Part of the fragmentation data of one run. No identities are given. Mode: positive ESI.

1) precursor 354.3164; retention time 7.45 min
strong (>30%): 113.0770 150.9962 158.9652 163.1422 216.9248 270.0218 280.3067 314.0667 314.2992 327.0753 331.3004 333.3174 338.3338 349.3147 354.3182
medium (5-30%): 114.0961 161.0012 181.8559 218.9292 224.9827 291.0245

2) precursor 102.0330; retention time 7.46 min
strong (>30%): 90.5265 99.5334

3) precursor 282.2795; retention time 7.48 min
strong (>30%): 81.0690 99.0778 110.1035 111.0861 121.1019 124.9627 135.1122 149.1298 212.1961 225.1350 229.1197 235.1378 236.8847 265.2479 267.1518 280.1006

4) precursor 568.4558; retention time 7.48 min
strong (>30%): 123.1206 215.1281 265.9055 311.2941 312.2922 347.3336 372.2433 568.4570
medium (5-30%): 133.0841 177.1234 227.0241 234.9915 239.9665 296.9145 315.1812 324.2200 340.1465 351.0037 362.9171 363.0572 369.3600 371.2123 378.2236 394.3752 405.7989 451.4294 459.6693 471.0377 483.1783 498.9088 521.6435

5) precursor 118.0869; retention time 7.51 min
strong (>30%): 118.0864
medium (5-30%): 82.0114 92.5693 97.1364

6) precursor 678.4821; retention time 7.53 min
strong (>30%): 119.8362 190.0093 281.1027 335.1855 352.2074 411.7712 422.1507 456.8389 471.8358 484.3410 606.7620 656.1121 666.3973 678.4839
medium (5-30%): 144.9270 258.8726 274.9243 356.7850 429.1106 486.7108 544.8054 614.8538 614.9672 617.7507 619.5357 631.7029 634.6592 661.6844 673.8386

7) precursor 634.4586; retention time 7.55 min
strong (>30%): 210.9093 213.0888 261.0555 322.1399 325.0902 337.9026 382.4026 440.3056 475.6783 480.3811 500.9087 610.2585 632.9228 634.4567
medium (5-30%): 184.8871 200.9538 226.9505 233.1816 251.9910 312.9439 366.2039 369.8536 375.7724 408.3295 441.9005 447.7115 479.7626 498.8952 510.7448 513.8945 519.2758 524.9630 567.0972 576.0561 595.6293 631.4832

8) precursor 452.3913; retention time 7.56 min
strong (>30%): 125.0315 133.0945 239.1496 253.1062 260.9431 272.9469 279.1829 307.0950 318.1951 407.3286 452.3885
medium (5-30%): 108.0852 339.1205 417.2352 434.7212 435.3683 445.0738

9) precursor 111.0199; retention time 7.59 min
strong (>30%): 77.9948 99.0105 105.0133
medium (5-30%): 97.0089

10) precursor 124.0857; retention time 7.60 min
strong (>30%): 88.0226 124.0851

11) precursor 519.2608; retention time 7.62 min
strong (>30%): 519.2623
medium (5-30%): 82.9447 245.0277 253.0429 276.0461 303.7354 339.2339 345.7863 363.1629 364.1751 384.8828 387.0034 403.0679 419.2353 420.2298 475.3047 476.2852 477.3053 503.2514 517.3521 517.3882
weak (<5%): 251.1396 334.9053 338.3008 456.8388 515.0215

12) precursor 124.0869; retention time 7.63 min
strong (>30%): 124.0881
medium (5-30%): 119.3643

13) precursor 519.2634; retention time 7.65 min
strong (>30%): 519.2626
medium (5-30%): 225.0424 245.9216 251.0447 263.0216 266.1517 282.8753 307.1054 308.1147 350.0729 363.1553 363.1895 381.1711 452.1600 475.2952 476.8234 477.3054 517.2933
weak (<5%): 421.8607

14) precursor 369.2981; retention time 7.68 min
strong (>30%): 369.2952
medium (5-30%): 183.0643 232.8416 237.9964 270.2701 285.2609 325.0005 334.1090 348.0523 351.2082 352.2558 367.1973

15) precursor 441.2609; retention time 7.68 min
strong (>30%): 80.9454 189.0486 303.0636 335.1163 353.9032 368.1541 395.4335 418.3239 438.5177 439.5045 441.2617
medium (5-30%): 278.9901 281.1793 283.9362 288.8682 331.0600 365.8576 372.8069

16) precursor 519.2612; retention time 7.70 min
strong (>30%): 519.2637
medium (5-30%): 125.0315 190.9257 235.1163 263.0345 300.9391 429.1724 473.1624 489.7241 498.1095 503.1847 516.3489
weak (<5%): 235.1955

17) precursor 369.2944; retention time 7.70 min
strong (>30%): 109.0982 118.9434 217.7571 239.2340 245.0153 302.8596 309.2587 310.1508 312.0898 324.0015 344.1286
medium (5-30%): 220.0071 367.1898

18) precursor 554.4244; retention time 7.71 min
strong (>30%): 89.0646 133.0869 472.9894 554.4301
medium (5-30%): 90.0645 177.1100 184.2119 217.8803 218.8115 225.0394 271.2580 277.1239 278.0513 278.2013 293.2398 305.8142 314.7469 315.2938 322.8716 328.2016 371.1085 404.8020 421.1261 421.3505 497.0318 503.3095 507.4612 509.4829 552.3949
weak (<5%): 272.7465

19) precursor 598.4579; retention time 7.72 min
strong (>30%): 115.1133 133.0834 167.0451 221.1290 236.0224 259.0581 260.8274 266.2490 294.2859 404.2662 413.4268 429.0117 454.8059 509.4425 526.0565 541.5760 581.0383 581.4697 582.5583 583.5472 598.4554
medium (5-30%): 226.8981 280.0904 290.7397 300.2910 378.7725 469.0589 497.1382 528.0417 536.0018 550.8774 566.8414 596.3474

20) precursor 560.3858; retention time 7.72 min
strong (>30%): 255.1343 343.2551 374.9711 424.8016 560.3902
medium (5-30%): 168.1002 227.1947 286.9085 296.3014 433.7393 519.2582 538.4993

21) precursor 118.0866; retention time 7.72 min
strong (>30%): 118.0871
medium (5-30%): 117.7000 118.1209

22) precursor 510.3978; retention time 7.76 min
strong (>30%): 131.0961 465.3795 510.3934
medium (5-30%): 89.0570 133.0876 137.0251 161.0768 168.0331 177.1100 233.0782 265.1633 268.8633 272.2705 283.1761 292.9266 294.9750 298.8835 327.2046 327.7802 327.8810 330.0479 332.2510 365.1277 374.8246 375.8876 397.2618 415.8229 459.2851 466.3802 475.8166 476.2763 479.9929 491.0047 493.4013 495.4063 507.3132

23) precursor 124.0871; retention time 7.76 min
strong (>30%): 124.0864
medium (5-30%): 105.9382

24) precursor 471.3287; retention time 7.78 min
strong (>30%): 471.3266
medium (5-30%): 109.0047 149.0918 157.0129 191.1014 210.1159 218.9585 282.1267 302.1332 307.1122 386.6904 387.9933 390.7116 401.7876 406.2029 409.0284 426.8196 440.8476 449.6860 466.2299 469.3862
weak (<5%): 434.9529

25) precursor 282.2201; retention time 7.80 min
strong (>30%): 282.2206
medium (5-30%): 80.9471 183.1098 210.1187 211.1333 227.8481 242.2503 259.9610 263.2567 278.8936
weak (<5%): 156.0776 227.9592

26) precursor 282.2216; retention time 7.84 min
strong (>30%): 117.0882 168.0486 211.1402 277.0114 282.2217
medium (5-30%): 82.9447 97.1068 134.0949 183.2015 211.1748 239.8862 242.2722
weak (<5%): 118.8783

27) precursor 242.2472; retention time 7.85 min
strong (>30%): 96.9267 141.1608 173.1664 199.0980 242.2462
medium (5-30%): 97.0657 184.8870 200.2047 224.2348

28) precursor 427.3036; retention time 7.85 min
strong (>30%): 89.0589 305.8489 339.3290 366.4129 370.2511 398.2332 411.8921 427.3003
medium (5-30%): 288.9155 321.1877 357.8747 358.8531 365.8766 379.9998 398.7610 402.8683 425.2810 425.3097

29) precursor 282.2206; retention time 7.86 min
strong (>30%): 80.9526 96.0324 134.0908 146.9394 149.1283 223.0844 265.0049 265.1602 282.2236
medium (5-30%): 129.0692 211.1373 244.8846 258.8918 280.0804

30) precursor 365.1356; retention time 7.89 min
strong (>30%): 99.0441 365.1388
medium (5-30%): 115.1155 218.0272 226.9551 233.0602 237.1294 275.1717 323.9872 346.1674 363.1820

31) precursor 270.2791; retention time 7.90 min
strong (>30%): 270.2789
medium (5-30%): 137.1556 164.0959 191.0796 217.1562
weak (<5%): 202.1052

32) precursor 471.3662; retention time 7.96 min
strong (>30%): 471.3638
medium (5-30%): 140.0673 175.1080 206.9357 208.0639 229.0868 283.2672 287.1717 302.8358 329.1356 337.1106 348.8991 360.2523 406.8772 415.2566 430.1579 433.1772 451.3792 452.3638 454.8618 469.3311 469.3784 469.3906
weak (<5%): 203.9807

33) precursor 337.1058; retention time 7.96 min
strong (>30%): 146.0758 193.0690 250.9039 270.9672 276.8730 277.1575 291.1471 321.2276 334.2478 335.1461 337.1039

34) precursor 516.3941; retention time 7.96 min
strong (>30%): 98.1067 179.1294 184.8898 217.9746 228.1219 239.0930 324.7861 386.8946 387.1841 431.8583 443.6957 455.7696 457.7495 473.8553 514.2559 516.3962
medium (5-30%): 177.1130 187.2085 273.1411 306.1034 336.8405 385.1995 389.1855 420.8821 447.2454 459.4907
weak (<5%): 122.8826

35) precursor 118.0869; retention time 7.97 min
strong (>30%): 118.0859
medium (5-30%): 91.0456

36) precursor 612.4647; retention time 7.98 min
strong (>30%): 327.3130 545.6972 612.4651
medium (5-30%): 120.1390 133.0850 161.0720 177.1079 180.9137 204.0147 205.1044 233.1757 241.2494 265.1346 285.2646 289.0646 302.1407 321.1526 321.8263 331.0641 342.1367 362.9853 384.7662 385.9799 399.3096 498.7624 513.3994 521.6708 532.1846 537.6744 565.1489 567.4489 570.9863 572.6739 575.8180 578.5212 594.1897

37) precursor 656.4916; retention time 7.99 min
strong (>30%): 189.0954 205.1179 471.3830 472.8516 485.3483 531.7307 555.1697 656.4972
medium (5-30%): 97.0992 321.2559 352.9058 357.1385 390.1859 424.8267 451.3578 464.8711 465.1583 470.7142 472.8905 478.1706 499.7129 518.8641 529.1942 536.4674 566.2128 596.0422 641.5396 654.4843 654.5200 654.7234
weak (<5%): 409.3186

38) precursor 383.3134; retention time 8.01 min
strong (>30%): 383.3117
medium (5-30%): 161.0970 162.9417 186.8873 239.0064 257.0845 261.9297 271.8083 283.9261 289.2298 293.9994 328.7167 342.8941 348.8687 349.3070 381.3320
weak (<5%): 143.1090 283.7118

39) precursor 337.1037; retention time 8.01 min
strong (>30%): 233.0297 295.1868 337.1033
medium (5-30%): 140.0694 190.8981 191.1069 244.8441 254.1287 333.1903 334.2362

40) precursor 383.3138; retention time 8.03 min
strong (>30%): 383.3125
medium (5-30%): 107.9695 219.9982 309.2271 338.8239 352.8083

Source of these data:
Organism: Homo sapiens
Instrument: maXis
Run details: clinical group: healthy; method: C18 reverse phase, ESI positive, maXis; material: skin swab; extract: ethanol-water (1:1)
Study: Metabolites of psoriasis vs healthy skin Pilot study
